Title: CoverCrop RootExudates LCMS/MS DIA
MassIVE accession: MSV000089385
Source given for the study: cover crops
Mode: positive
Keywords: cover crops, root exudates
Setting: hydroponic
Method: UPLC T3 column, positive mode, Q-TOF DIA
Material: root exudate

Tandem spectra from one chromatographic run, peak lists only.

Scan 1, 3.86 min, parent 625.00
BEGIN PEAKS
[437.2362,100]
[438.2395,19]
[465.1949,16]
[451.2157,8]
[453.2101,6]
[370.2018,5]
[133.0868,5]
[437.4479,4]
[439.2415,3]
[407.1902,3]
[466.1987,3]
[89.0603,3]
[415.2545,3]
[133.0292,2]
[260.2017,2]
[279.0942,2]
[201.0489,2]
[433.1158,2]
[193.0506,2]
[84.9602,2]
[177.1122,2]
[137.0600,2]
END PEAKS

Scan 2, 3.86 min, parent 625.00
BEGIN PEAKS
[437.2364,100]
[438.2397,19]
[465.1952,19]
[370.2021,10]
[451.2152,9]
[453.2105,6]
[133.0866,5]
[133.0291,4]
[437.4482,4]
[466.1986,3]
[407.1893,3]
[193.0501,3]
[439.2423,3]
[89.0600,3]
[178.0266,3]
[415.2547,2]
[201.0490,2]
[279.0935,2]
[371.2053,2]
[347.1684,2]
[192.1024,2]
[91.0547,2]
END PEAKS

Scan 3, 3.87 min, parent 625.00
BEGIN PEAKS
[437.2361,100]
[370.2017,25]
[465.1948,22]
[438.2397,18]
[451.2155,11]
[133.0288,11]
[178.0265,8]
[193.0499,8]
[192.1024,7]
[91.0546,7]
[371.2049,6]
[453.2099,6]
[133.0867,5]
[279.0938,5]
[201.0491,5]
[347.1685,5]
[259.1526,4]
[84.9602,4]
[122.0365,4]
[137.0602,4]
[407.1897,4]
[466.1978,4]
END PEAKS

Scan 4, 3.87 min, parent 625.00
BEGIN PEAKS
[437.2366,100]
[370.2021,82]
[192.1027,34]
[133.0288,32]
[91.0548,31]
[465.1957,24]
[193.0504,23]
[178.0266,21]
[438.2396,19]
[371.2047,19]
[347.1690,15]
[201.0490,13]
[259.1519,12]
[279.0949,12]
[150.0918,12]
[122.0367,12]
[451.2160,11]
[137.0604,11]
[507.3160,11]
[150.0318,11]
[84.9601,10]
[619.4158,9]
END PEAKS

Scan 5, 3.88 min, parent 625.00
BEGIN PEAKS
[370.2019,100]
[192.1025,66]
[91.0546,48]
[133.0290,35]
[437.2354,33]
[193.0506,25]
[150.0914,25]
[178.0269,24]
[371.2038,22]
[347.1684,20]
[279.0945,14]
[201.0484,14]
[122.0370,14]
[507.3156,14]
[259.1529,14]
[134.0602,13]
[137.0604,12]
[149.0838,12]
[619.4158,11]
[165.0697,11]
[150.0314,11]
[323.2220,11]
END PEAKS

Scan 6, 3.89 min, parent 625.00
BEGIN PEAKS
[192.1027,100]
[370.2024,99]
[91.0547,61]
[150.0916,33]
[133.0291,33]
[371.2047,24]
[193.0505,23]
[178.0268,21]
[347.1689,18]
[134.0608,18]
[149.0844,18]
[323.2225,15]
[414.1917,15]
[507.3157,14]
[108.0813,14]
[259.1522,14]
[193.1058,14]
[619.4160,12]
[107.0744,12]
[201.0485,12]
[165.0694,12]
[279.0949,11]
END PEAKS

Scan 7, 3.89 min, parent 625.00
BEGIN PEAKS
[192.1026,100]
[370.2020,81]
[91.0546,57]
[150.0916,34]
[133.0290,24]
[149.0841,19]
[371.2049,19]
[134.0607,18]
[193.0505,17]
[178.0267,16]
[414.1917,16]
[108.0812,15]
[193.1057,14]
[259.1525,13]
[323.2223,13]
[507.3158,13]
[619.4158,12]
[107.0733,12]
[165.0692,11]
[347.1685,10]
[279.0937,9]
[372.2140,9]
END PEAKS

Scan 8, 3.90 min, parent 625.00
BEGIN PEAKS
[192.1024,100]
[370.2018,74]
[91.0546,52]
[150.0916,36]
[133.0288,20]
[149.0836,18]
[134.0603,18]
[371.2056,17]
[108.0807,14]
[193.1054,14]
[193.0504,14]
[178.0261,14]
[259.1524,13]
[507.3158,12]
[414.1908,11]
[107.0734,11]
[165.0694,10]
[619.4149,10]
[372.2151,9]
[201.0489,8]
[279.0938,8]
[106.0654,8]
END PEAKS

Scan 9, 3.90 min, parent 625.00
BEGIN PEAKS
[192.1027,100]
[370.2020,62]
[91.0547,45]
[150.0917,33]
[133.0291,19]
[149.0841,17]
[134.0605,16]
[108.0808,15]
[371.2050,14]
[507.3164,13]
[193.0506,13]
[193.1055,12]
[107.0738,11]
[178.0266,11]
[619.4159,11]
[259.1523,11]
[372.2146,9]
[165.0701,9]
[106.0659,8]
[414.1923,7]
[279.0938,7]
[201.0488,7]
END PEAKS

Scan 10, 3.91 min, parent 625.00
BEGIN PEAKS
[192.1026,100]
[370.2022,54]
[91.0545,41]
[150.0917,35]
[133.0288,19]
[507.3160,19]
[134.0605,18]
[149.0841,17]
[108.0810,15]
[193.0502,14]
[193.1052,13]
[371.2052,13]
[178.0267,13]
[619.4155,11]
[107.0737,11]
[259.1528,10]
[372.2155,9]
[165.0694,9]
[122.0369,7]
[249.1970,7]
[106.0659,7]
[137.0606,6]
END PEAKS

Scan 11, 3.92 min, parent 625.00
BEGIN PEAKS
[192.1029,100]
[370.2025,51]
[91.0548,39]
[150.0918,34]
[133.0290,23]
[507.3165,21]
[149.0844,17]
[134.0607,17]
[193.0506,16]
[178.0272,16]
[108.0811,15]
[193.1057,13]
[371.2057,12]
[107.0736,11]
[619.4169,10]
[372.2160,10]
[259.1529,9]
[165.0694,9]
[122.0364,8]
[150.0321,7]
[137.0602,7]
[106.0657,6]
END PEAKS

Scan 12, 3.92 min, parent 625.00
BEGIN PEAKS
[192.1026,100]
[370.2020,68]
[91.0546,51]
[150.0918,35]
[133.0290,29]
[193.0503,21]
[178.0267,20]
[507.3159,19]
[149.0840,18]
[134.0604,16]
[371.2053,15]
[108.0811,15]
[193.1058,12]
[165.0690,12]
[619.4160,11]
[107.0738,11]
[122.0366,11]
[259.1526,9]
[372.2151,9]
[150.0317,9]
[137.0602,8]
[106.0658,7]
END PEAKS

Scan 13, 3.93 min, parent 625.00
BEGIN PEAKS
[370.2020,100]
[192.1026,74]
[91.0547,63]
[133.0290,29]
[150.0917,25]
[371.2053,22]
[193.0501,20]
[178.0268,20]
[507.3165,14]
[165.0698,14]
[149.0837,13]
[619.4156,12]
[134.0603,12]
[108.0811,10]
[122.0364,10]
[150.0323,9]
[193.1061,9]
[372.2141,8]
[137.0603,8]
[259.1521,8]
[107.0733,8]
[166.0768,7]
END PEAKS

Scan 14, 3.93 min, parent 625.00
BEGIN PEAKS
[370.2020,100]
[91.0547,55]
[192.1026,37]
[371.2057,23]
[133.0289,19]
[619.4163,14]
[193.0504,14]
[178.0267,13]
[150.0917,12]
[165.0698,12]
[507.3161,10]
[372.2138,7]
[122.0366,7]
[149.0840,6]
[134.0605,6]
[259.1533,6]
[386.1941,6]
[150.0315,6]
[137.0605,6]
[166.0768,5]
[333.1891,5]
[108.0807,5]
END PEAKS

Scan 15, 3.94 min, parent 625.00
BEGIN PEAKS
[370.2019,100]
[91.0547,49]
[371.2054,23]
[192.1024,23]
[619.4159,19]
[133.0288,14]
[386.1947,12]
[507.3157,11]
[165.0701,10]
[193.0501,10]
[372.2154,10]
[178.0267,10]
[259.1526,8]
[150.0915,7]
[333.1891,7]
[347.1686,6]
[620.4186,6]
[122.0364,5]
[150.0318,5]
[166.0764,5]
[419.1672,5]
[137.0607,5]
END PEAKS

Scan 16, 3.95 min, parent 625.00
BEGIN PEAKS
[370.2019,100]
[91.0547,46]
[619.4162,28]
[386.1950,27]
[372.2163,24]
[371.2053,22]
[507.3164,20]
[333.1892,17]
[192.1028,16]
[259.1525,12]
[133.0293,12]
[347.1684,12]
[599.2686,11]
[165.0695,9]
[193.0500,9]
[620.4186,9]
[201.0487,7]
[279.0952,7]
[178.0263,7]
[84.9601,6]
[391.1952,6]
[387.1984,6]
END PEAKS

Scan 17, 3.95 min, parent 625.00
BEGIN PEAKS
[370.2023,100]
[372.2167,61]
[333.1886,56]
[619.4162,52]
[386.1939,51]
[507.3163,47]
[91.0546,46]
[599.2679,38]
[347.1681,27]
[259.1530,25]
[371.2050,24]
[620.4189,17]
[201.0488,17]
[618.2557,16]
[279.0949,15]
[391.1940,14]
[373.2199,14]
[508.3192,13]
[405.1756,13]
[192.1024,12]
[387.1960,12]
[84.9603,12]
END PEAKS

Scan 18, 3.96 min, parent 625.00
BEGIN PEAKS
[333.1891,100]
[507.3161,88]
[619.4162,75]
[372.2166,73]
[599.2683,63]
[370.2020,63]
[386.1903,57]
[618.2560,45]
[347.1684,38]
[91.0543,30]
[259.1529,27]
[508.3192,24]
[620.4196,23]
[391.1948,22]
[201.0489,21]
[407.2248,21]
[405.1762,20]
[279.0944,20]
[84.9600,19]
[449.2013,18]
[373.2215,17]
[414.1916,17]
END PEAKS

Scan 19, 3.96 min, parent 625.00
BEGIN PEAKS
[333.1890,100]
[507.3154,92]
[619.4158,73]
[618.2543,46]
[372.2166,40]
[347.1676,39]
[599.2679,38]
[386.1869,36]
[370.2017,28]
[620.4174,24]
[508.3190,24]
[391.1939,23]
[201.0489,21]
[259.1525,20]
[405.1739,20]
[407.2240,20]
[91.0547,19]
[279.0940,18]
[414.1914,17]
[619.2589,17]
[449.1982,16]
[334.1917,16]
END PEAKS

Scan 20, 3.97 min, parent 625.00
BEGIN PEAKS
[507.3162,100]
[333.1894,94]
[619.4165,70]
[347.1677,46]
[618.2555,35]
[508.3189,25]
[391.1943,24]
[620.4207,22]
[201.0491,22]
[599.2690,22]
[405.1761,21]
[407.2253,19]
[372.2177,19]
[386.1849,19]
[449.1995,18]
[509.2207,18]
[259.1527,18]
[370.2022,17]
[279.0946,17]
[495.2424,16]
[84.9604,16]
[91.0546,16]
END PEAKS

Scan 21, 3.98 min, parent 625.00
BEGIN PEAKS
[507.3160,100]
[333.1893,90]
[347.1685,60]
[619.4165,55]
[391.1950,28]
[508.3185,24]
[509.2213,23]
[405.1743,23]
[481.2628,21]
[495.2425,20]
[201.0495,20]
[279.0940,20]
[259.1525,20]
[407.2243,19]
[620.4187,17]
[84.9600,17]
[618.2560,16]
[395.2162,16]
[91.0545,14]
[449.2002,14]
[370.2011,13]
[334.1933,13]
END PEAKS

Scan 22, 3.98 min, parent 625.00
BEGIN PEAKS
[333.1891,100]
[507.3162,93]
[347.1686,76]
[481.2627,53]
[619.4161,47]
[391.1947,42]
[407.2259,29]
[509.2213,29]
[495.2418,27]
[405.1751,25]
[259.1526,24]
[508.3195,24]
[201.0485,20]
[395.2147,19]
[84.9602,17]
[279.0937,17]
[620.4184,16]
[334.1939,15]
[579.2272,14]
[370.2015,14]
[91.0549,14]
[363.1984,13]
END PEAKS

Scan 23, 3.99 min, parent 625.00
BEGIN PEAKS
[333.1894,100]
[481.2631,82]
[507.3167,60]
[347.1685,56]
[391.1947,38]
[619.4171,35]
[495.2423,30]
[407.2256,27]
[509.2210,26]
[259.1528,18]
[405.1756,18]
[482.2672,17]
[508.3190,16]
[334.1935,16]
[201.0485,14]
[279.0945,13]
[84.9602,13]
[395.2156,13]
[565.3220,12]
[620.4191,11]
[370.2025,11]
[579.2272,10]
END PEAKS

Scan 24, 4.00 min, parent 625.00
BEGIN PEAKS
[481.2630,100]
[333.1896,99]
[507.3162,45]
[347.1686,38]
[391.1946,27]
[495.2424,27]
[619.4165,27]
[482.2662,20]
[509.2211,19]
[407.2257,18]
[334.1931,14]
[565.3216,12]
[201.0487,12]
[259.1535,11]
[279.0943,11]
[508.3180,11]
[405.1756,11]
[395.2158,10]
[447.1293,10]
[620.4178,9]
[84.9600,9]
[133.0868,8]
END PEAKS

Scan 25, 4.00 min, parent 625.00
BEGIN PEAKS
[481.2628,100]
[333.1892,66]
[507.3160,43]
[619.4154,24]
[347.1684,21]
[482.2669,21]
[495.2426,19]
[391.1945,18]
[509.2222,15]
[508.3191,11]
[334.1928,10]
[407.2245,10]
[620.4193,9]
[201.0493,9]
[279.0943,8]
[405.1768,8]
[147.0449,8]
[565.3212,7]
[497.2385,7]
[84.9601,7]
[259.1521,7]
[133.0867,7]
END PEAKS

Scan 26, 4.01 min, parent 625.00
BEGIN PEAKS
[481.2630,100]
[507.3164,48]
[333.1893,37]
[619.4161,26]
[482.2669,21]
[347.1689,15]
[495.2423,15]
[509.2220,13]
[508.3177,12]
[391.1944,12]
[620.4183,9]
[147.0447,9]
[201.0490,8]
[133.0875,7]
[279.0941,7]
[405.1756,7]
[497.2364,7]
[447.1304,7]
[363.1997,6]
[84.9600,6]
[407.2246,6]
[334.1932,6]
END PEAKS

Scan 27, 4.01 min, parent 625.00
BEGIN PEAKS
[481.2634,100]
[507.3168,39]
[619.4172,24]
[482.2671,20]
[333.1899,20]
[347.1687,14]
[495.2429,12]
[508.3198,11]
[509.2215,10]
[147.0453,10]
[391.1960,10]
[620.4194,8]
[363.2003,8]
[497.2378,7]
[133.0867,7]
[377.2149,6]
[370.2023,6]
[447.1293,6]
[579.2280,6]
[279.0940,6]
[405.1765,5]
[201.0491,5]
END PEAKS

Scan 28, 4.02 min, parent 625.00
BEGIN PEAKS
[481.2630,100]
[507.3163,32]
[619.4167,25]
[482.2668,21]
[347.1686,14]
[333.1893,12]
[495.2423,11]
[509.2215,11]
[147.0448,10]
[391.1959,10]
[370.2021,9]
[620.4191,8]
[579.2281,8]
[508.3188,8]
[363.1997,7]
[377.2148,7]
[133.0876,7]
[497.2376,7]
[201.0499,6]
[447.1306,6]
[405.1749,5]
[279.0946,5]
END PEAKS

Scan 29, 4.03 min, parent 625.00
BEGIN PEAKS
[481.2628,100]
[507.3159,28]
[619.4162,27]
[482.2664,20]
[347.1683,15]
[391.1951,12]
[509.2210,11]
[333.1887,11]
[495.2421,10]
[147.0444,9]
[620.4199,9]
[370.2019,9]
[377.2149,8]
[579.2274,8]
[497.2369,8]
[447.1299,7]
[201.0492,7]
[508.3180,7]
[405.1750,7]
[133.0866,6]
[194.0967,6]
[84.9604,5]
END PEAKS

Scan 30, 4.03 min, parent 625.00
BEGIN PEAKS
[481.2634,100]
[619.4171,26]
[507.3169,25]
[482.2667,20]
[391.1959,17]
[347.1685,15]
[333.1891,13]
[194.0975,12]
[509.2222,10]
[495.2429,10]
[620.4191,9]
[147.0448,8]
[377.2144,8]
[201.0495,7]
[497.2371,7]
[447.1292,7]
[405.1755,7]
[579.2269,7]
[508.3184,7]
[370.2016,6]
[279.0943,6]
[133.0870,6]
END PEAKS

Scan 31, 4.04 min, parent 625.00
BEGIN PEAKS
[481.2631,100]
[619.4166,22]
[482.2668,20]
[507.3162,16]
[391.1960,12]
[194.0973,12]
[333.1889,11]
[347.1689,9]
[377.2157,8]
[509.2218,8]
[620.4191,7]
[495.2426,7]
[497.2366,6]
[133.0868,6]
[447.1295,5]
[147.0452,5]
[405.1753,5]
[201.0495,4]
[279.0944,4]
[84.9601,4]
[508.3180,4]
[579.2261,4]
END PEAKS

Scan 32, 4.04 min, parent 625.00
BEGIN PEAKS
[481.2629,100]
[482.2664,21]
[619.4163,14]
[507.3166,9]
[194.0970,7]
[377.2146,7]
[497.2367,7]
[509.2221,7]
[391.1960,6]
[333.1893,6]
[133.0866,5]
[495.2419,5]
[620.4181,4]
[447.1299,4]
[483.2685,4]
[347.1692,4]
[459.2807,4]
[481.4850,3]
[147.0450,3]
[201.0491,3]
[89.0601,3]
[593.1882,3]
END PEAKS

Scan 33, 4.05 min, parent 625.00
BEGIN PEAKS
[481.2628,100]
[482.2663,21]
[509.2213,11]
[619.4162,10]
[507.3162,8]
[497.2369,7]
[495.2424,7]
[447.1296,7]
[377.2151,6]
[133.0870,6]
[194.0975,5]
[147.0451,4]
[593.1879,4]
[459.2811,4]
[483.2682,4]
[481.4850,4]
[391.1940,3]
[333.1899,3]
[620.4193,3]
[285.0767,3]
[89.0601,3]
[201.0490,3]
END PEAKS

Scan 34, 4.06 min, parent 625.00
BEGIN PEAKS
[481.2628,100]
[509.2214,21]
[482.2665,20]
[507.3159,12]
[447.1295,12]
[495.2422,10]
[619.4162,10]
[147.0446,9]
[593.1879,7]
[497.2371,7]
[285.0769,6]
[377.2151,6]
[133.0868,6]
[510.2260,4]
[194.0973,4]
[483.2681,4]
[249.1969,4]
[232.1564,4]
[571.1434,4]
[459.2814,3]
[201.0496,3]
[620.4185,3]
END PEAKS

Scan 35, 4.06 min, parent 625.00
BEGIN PEAKS
[481.2627,100]
[509.2214,36]
[507.3155,27]
[447.1294,22]
[147.0447,22]
[482.2660,20]
[619.4158,19]
[495.2427,14]
[593.1877,14]
[285.0768,10]
[249.1970,9]
[232.1576,8]
[201.0494,7]
[508.3192,7]
[510.2244,7]
[497.2381,7]
[620.4168,6]
[279.0945,6]
[378.1940,6]
[377.2148,6]
[83.0860,6]
[133.0864,6]
END PEAKS

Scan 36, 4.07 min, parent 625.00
BEGIN PEAKS
[481.2627,100]
[507.3163,65]
[509.2218,49]
[619.4160,49]
[147.0448,44]
[447.1299,38]
[593.1877,23]
[249.1968,23]
[232.1606,23]
[482.2656,20]
[201.0492,18]
[620.4192,17]
[495.2431,17]
[279.0952,17]
[508.3186,16]
[285.0764,16]
[91.0546,15]
[83.0858,15]
[84.9603,14]
[378.1924,13]
[579.2278,12]
[180.0716,12]
END PEAKS

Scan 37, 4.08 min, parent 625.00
BEGIN PEAKS
[619.4162,100]
[507.3155,93]
[481.2629,71]
[147.0444,62]
[232.1644,51]
[83.0859,47]
[447.1299,46]
[509.2227,41]
[201.0495,38]
[279.0940,37]
[579.2274,37]
[180.0713,36]
[91.0545,35]
[620.4171,32]
[249.1973,32]
[84.9601,31]
[208.0953,30]
[321.1861,29]
[290.0833,28]
[405.1747,26]
[86.0241,25]
[508.3199,25]
END PEAKS

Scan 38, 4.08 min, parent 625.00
BEGIN PEAKS
[619.4148,100]
[83.0859,74]
[180.0707,58]
[507.3151,55]
[147.0445,51]
[232.1655,51]
[201.0491,50]
[579.2280,48]
[321.1852,45]
[279.0941,44]
[208.0954,42]
[84.9602,40]
[91.0545,40]
[86.0243,39]
[290.0818,39]
[447.1292,37]
[620.4180,36]
[405.1753,36]
[391.1936,32]
[481.2633,30]
[409.1681,29]
[104.0353,25]
END PEAKS

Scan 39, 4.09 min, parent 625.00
BEGIN PEAKS
[619.4150,100]
[83.0858,79]
[201.0488,59]
[180.0706,57]
[279.0941,56]
[321.1850,54]
[91.0546,53]
[232.1656,51]
[391.1938,50]
[208.0954,48]
[84.9604,47]
[405.1748,45]
[147.0448,44]
[579.2279,43]
[86.0240,42]
[290.0816,37]
[409.1664,34]
[447.1292,33]
[336.2261,30]
[620.4160,30]
[104.0351,29]
[420.2028,28]
END PEAKS

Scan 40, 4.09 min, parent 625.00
BEGIN PEAKS
[91.0546,100]
[619.4155,99]
[83.0861,90]
[201.0491,86]
[279.0950,80]
[391.1946,74]
[147.0452,72]
[405.1743,71]
[84.9604,70]
[208.0959,54]
[180.0698,48]
[447.1290,47]
[145.1018,43]
[579.2280,41]
[105.0705,40]
[119.0860,40]
[86.0242,40]
[112.1131,36]
[115.0542,36]
[321.1837,34]
[290.0835,34]
[389.1473,34]
END PEAKS

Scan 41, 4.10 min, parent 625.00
BEGIN PEAKS
[91.0549,100]
[201.0497,81]
[391.1949,80]
[279.0948,73]
[405.1745,67]
[147.0447,66]
[619.4142,61]
[84.9601,61]
[447.1303,50]
[389.1468,49]
[105.0705,49]
[145.1011,47]
[119.0855,45]
[232.1593,40]
[83.0861,40]
[115.0542,39]
[606.3842,37]
[128.0627,36]
[187.1480,32]
[402.1912,32]
[147.1162,31]
[112.1127,30]
END PEAKS

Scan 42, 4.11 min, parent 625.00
BEGIN PEAKS
[91.0546,100]
[391.1954,95]
[147.0447,83]
[619.4152,74]
[201.0491,72]
[405.1735,70]
[84.9599,64]
[279.0940,59]
[447.1304,54]
[389.1472,53]
[145.1010,52]
[105.0703,51]
[119.0864,49]
[606.3849,47]
[115.0544,40]
[402.1928,40]
[232.1555,39]
[147.1170,38]
[159.1167,37]
[194.0973,37]
[112.1123,33]
[565.3218,32]
END PEAKS

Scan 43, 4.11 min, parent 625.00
BEGIN PEAKS
[391.1951,100]
[619.4157,91]
[147.0447,80]
[91.0543,69]
[405.1739,60]
[201.0492,55]
[84.9598,52]
[279.0947,52]
[447.1297,49]
[565.3178,40]
[232.1567,39]
[194.0971,38]
[620.4133,37]
[606.3845,36]
[105.0705,35]
[145.1014,34]
[112.1132,31]
[475.3257,31]
[402.1912,28]
[115.0544,27]
[213.1205,24]
[107.0859,24]
END PEAKS

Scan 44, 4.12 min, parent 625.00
BEGIN PEAKS
[391.1950,100]
[619.4150,77]
[147.0445,73]
[201.0489,46]
[279.0942,46]
[91.0544,45]
[84.9600,41]
[405.1752,38]
[447.1293,38]
[232.1556,33]
[194.0975,33]
[475.3258,32]
[565.3196,28]
[303.1797,28]
[620.4165,26]
[606.3827,25]
[378.1915,25]
[105.0704,24]
[115.0545,22]
[112.1132,21]
[390.2090,21]
[119.0861,19]
END PEAKS

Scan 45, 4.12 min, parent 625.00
BEGIN PEAKS
[391.1953,100]
[147.0445,68]
[201.0491,60]
[279.0949,57]
[619.4152,55]
[91.0546,41]
[84.9603,37]
[303.1784,36]
[232.1557,35]
[447.1302,33]
[405.1738,32]
[475.3266,31]
[420.2020,29]
[606.3860,28]
[194.0973,28]
[565.3210,26]
[565.2843,24]
[112.1125,23]
[449.1999,22]
[620.4157,21]
[390.2096,21]
[115.0539,21]
END PEAKS

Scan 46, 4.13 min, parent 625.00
BEGIN PEAKS
[391.1967,100]
[201.0493,64]
[147.0453,59]
[279.0944,56]
[84.9605,54]
[303.1786,53]
[91.0545,45]
[420.2033,42]
[447.1307,41]
[475.3274,41]
[606.3848,38]
[619.4152,37]
[449.2021,33]
[565.2821,32]
[405.1740,30]
[421.2046,28]
[115.0543,26]
[149.0240,25]
[539.2673,25]
[177.0557,25]
[105.0701,25]
[217.1565,24]
END PEAKS

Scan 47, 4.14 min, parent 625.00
BEGIN PEAKS
[303.1786,100]
[391.1978,99]
[201.0490,78]
[84.9604,65]
[279.0938,63]
[475.3270,63]
[420.2027,62]
[565.2873,58]
[91.0546,53]
[606.3830,50]
[447.1292,48]
[149.0248,45]
[147.0448,44]
[449.2016,43]
[539.2685,40]
[405.1754,40]
[421.2055,37]
[461.2738,35]
[115.0544,34]
[177.0563,33]
[112.1126,33]
[385.1825,28]
END PEAKS

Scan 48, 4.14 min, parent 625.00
BEGIN PEAKS
[303.1787,100]
[391.1979,70]
[201.0492,69]
[475.3270,67]
[279.0956,66]
[447.1307,57]
[420.2027,55]
[91.0544,50]
[84.9604,50]
[606.3845,44]
[449.2009,41]
[149.0242,41]
[405.1743,31]
[421.2063,30]
[539.2661,29]
[553.2501,28]
[112.1124,27]
[177.0558,27]
[461.2749,27]
[501.3210,25]
[483.3116,25]
[147.0448,24]
END PEAKS

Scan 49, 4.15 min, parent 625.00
BEGIN PEAKS
[303.1784,100]
[447.1290,72]
[475.3265,68]
[391.1970,59]
[201.0499,56]
[279.0952,54]
[420.2022,53]
[84.9602,44]
[91.0545,40]
[149.0240,38]
[449.2008,36]
[606.3843,36]
[539.2688,32]
[553.2471,31]
[405.1747,30]
[177.0554,28]
[501.3209,27]
[451.2517,27]
[483.3098,27]
[421.2058,25]
[377.2147,24]
[112.1126,23]
END PEAKS

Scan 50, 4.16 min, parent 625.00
BEGIN PEAKS
[303.1783,100]
[447.1298,85]
[391.1968,65]
[420.2023,64]
[201.0492,50]
[475.3271,48]
[84.9601,38]
[279.0938,37]
[553.2481,36]
[377.2141,34]
[449.2004,32]
[91.0544,31]
[421.2063,31]
[539.2682,30]
[177.0560,29]
[451.2509,29]
[606.3847,27]
[525.2867,27]
[435.2192,24]
[112.1128,23]
[405.1765,22]
[149.0237,21]
END PEAKS

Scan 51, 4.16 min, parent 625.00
BEGIN PEAKS
[303.1787,100]
[525.2887,89]
[420.2023,88]
[447.1295,69]
[391.1980,66]
[201.0492,52]
[553.2476,50]
[539.2685,50]
[377.2147,45]
[451.2529,44]
[421.2058,44]
[279.0946,41]
[571.1442,40]
[84.9602,39]
[449.2000,33]
[91.0551,33]
[435.2198,32]
[475.3266,32]
[177.0550,30]
[606.3829,28]
[112.1126,25]
[526.2916,22]
END PEAKS

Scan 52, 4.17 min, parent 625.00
BEGIN PEAKS
[525.2888,100]
[303.1782,45]
[420.2025,36]
[553.2472,36]
[539.2684,34]
[391.1975,30]
[571.1429,25]
[201.0499,25]
[377.2141,22]
[421.2043,21]
[447.1291,21]
[526.2916,21]
[279.0952,20]
[435.2206,18]
[84.9602,18]
[451.2516,18]
[449.1996,17]
[177.0552,17]
[405.1751,14]
[91.0547,13]
[232.1657,11]
[112.1128,11]
END PEAKS

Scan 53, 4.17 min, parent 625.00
BEGIN PEAKS
[525.2892,100]
[303.1786,31]
[539.2686,25]
[553.2482,25]
[526.2924,22]
[391.1996,20]
[377.2162,18]
[201.0491,15]
[279.0946,13]
[420.2030,13]
[435.2210,12]
[177.0557,12]
[451.2523,11]
[84.9600,11]
[449.2007,11]
[133.0869,10]
[571.1433,10]
[405.1740,9]
[541.2667,9]
[232.1675,8]
[91.0548,8]
[421.2054,7]
END PEAKS

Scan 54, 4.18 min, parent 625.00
BEGIN PEAKS
[525.2889,100]
[303.1787,25]
[526.2924,23]
[539.2675,19]
[377.2151,19]
[553.2474,18]
[391.1992,17]
[451.2519,11]
[177.0560,10]
[435.2202,9]
[201.0487,9]
[449.2003,9]
[541.2651,8]
[133.0868,8]
[279.0943,8]
[84.9602,7]
[405.1765,7]
[457.3314,6]
[171.1064,6]
[91.0546,5]
[503.3105,5]
[311.1836,5]
END PEAKS

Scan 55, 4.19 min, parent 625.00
BEGIN PEAKS
[525.2889,100]
[526.2920,23]
[377.2147,23]
[303.1787,20]
[391.1996,16]
[539.2682,14]
[553.2474,14]
[451.2513,11]
[177.0556,9]
[435.2199,9]
[541.2623,9]
[133.0869,8]
[449.2009,7]
[279.0951,7]
[201.0489,6]
[457.3324,6]
[405.1750,6]
[84.9599,6]
[171.1068,5]
[317.1585,5]
[91.0551,5]
[503.3085,5]
END PEAKS

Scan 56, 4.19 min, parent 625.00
BEGIN PEAKS
[525.2888,100]
[377.2144,24]
[526.2920,23]
[303.1787,18]
[391.1977,15]
[553.2470,12]
[539.2673,12]
[435.2206,10]
[177.0551,9]
[451.2519,9]
[541.2639,8]
[133.0865,8]
[449.2008,6]
[279.0940,6]
[201.0489,6]
[171.1057,5]
[84.9601,5]
[503.3086,5]
[405.1756,5]
[311.1826,4]
[274.1803,4]
[378.2184,4]
END PEAKS

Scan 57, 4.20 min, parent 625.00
BEGIN PEAKS
[525.2883,100]
[377.2146,24]
[526.2917,22]
[303.1783,18]
[391.1958,16]
[435.2198,13]
[553.2465,13]
[539.2678,12]
[177.0551,9]
[541.2615,8]
[449.2006,7]
[133.0858,7]
[451.2514,7]
[201.0481,6]
[279.0932,6]
[84.9599,5]
[311.1831,5]
[503.3069,5]
[405.1750,5]
[274.1811,5]
[527.2939,4]
[171.1061,4]
END PEAKS

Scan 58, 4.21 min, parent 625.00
BEGIN PEAKS
[525.2889,100]
[377.2155,25]
[526.2920,22]
[391.1952,19]
[303.1791,19]
[435.2201,17]
[553.2471,13]
[539.2684,11]
[177.0551,10]
[449.2002,9]
[133.0860,8]
[541.2636,8]
[201.0487,6]
[279.0942,6]
[311.1843,6]
[274.1806,5]
[317.1580,5]
[405.1765,5]
[84.9601,5]
[503.3084,5]
[378.2179,5]
[620.3985,4]
END PEAKS

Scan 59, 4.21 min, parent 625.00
BEGIN PEAKS
[525.2885,100]
[377.2148,25]
[526.2924,23]
[303.1785,18]
[391.1949,17]
[435.2203,13]
[553.2476,10]
[539.2673,8]
[177.0551,8]
[541.2634,8]
[133.0867,7]
[449.2009,7]
[274.1807,6]
[201.0491,6]
[311.1835,5]
[317.1575,5]
[279.0938,5]
[407.2237,5]
[503.3076,4]
[84.9597,4]
[405.1744,4]
[527.2942,4]
END PEAKS

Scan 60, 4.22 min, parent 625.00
BEGIN PEAKS
[525.2889,100]
[526.2925,22]
[377.2149,21]
[391.1952,11]
[303.1784,10]
[541.2630,7]
[435.2207,7]
[133.0868,6]
[553.2477,6]
[177.0554,5]
[539.2684,5]
[274.1812,5]
[503.3081,4]
[527.2938,4]
[449.2012,4]
[209.0818,4]
[378.2186,3]
[279.0940,3]
[201.0486,3]
[525.5209,3]
[89.0602,3]
[311.1843,3]
END PEAKS

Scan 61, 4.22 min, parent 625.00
BEGIN PEAKS
[525.2888,100]
[526.2926,23]
[377.2153,20]
[391.1949,9]
[541.2632,7]
[133.0869,6]
[553.2475,6]
[303.1789,6]
[539.2681,5]
[177.0551,5]
[435.2208,5]
[527.2941,5]
[503.3080,5]
[525.5209,4]
[378.2187,3]
[209.0813,3]
[89.0599,3]
[201.0493,3]
[620.3996,3]
[449.2006,3]
[274.1813,3]
[421.2409,3]
END PEAKS

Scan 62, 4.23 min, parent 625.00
BEGIN PEAKS
[525.2884,100]
[377.2150,24]
[526.2921,22]
[553.2471,15]
[391.1948,13]
[177.0550,9]
[539.2677,9]
[541.2622,8]
[133.0868,7]
[435.2204,6]
[303.1784,6]
[620.3992,5]
[503.3083,4]
[378.2181,4]
[527.2936,4]
[421.2405,3]
[525.5205,3]
[554.2502,3]
[407.2253,3]
[201.0485,3]
[89.0597,3]
[311.1826,3]
END PEAKS

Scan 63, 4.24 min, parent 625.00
BEGIN PEAKS
[525.2886,100]
[553.2469,38]
[377.2150,37]
[391.1944,27]
[526.2919,22]
[177.0551,17]
[539.2673,14]
[435.2199,13]
[620.3977,11]
[303.1789,10]
[407.2245,9]
[133.0873,9]
[554.2505,9]
[541.2626,7]
[311.1836,7]
[421.2402,7]
[378.2191,6]
[201.0488,6]
[449.1999,6]
[405.1743,6]
[279.0941,6]
[180.0811,5]
END PEAKS
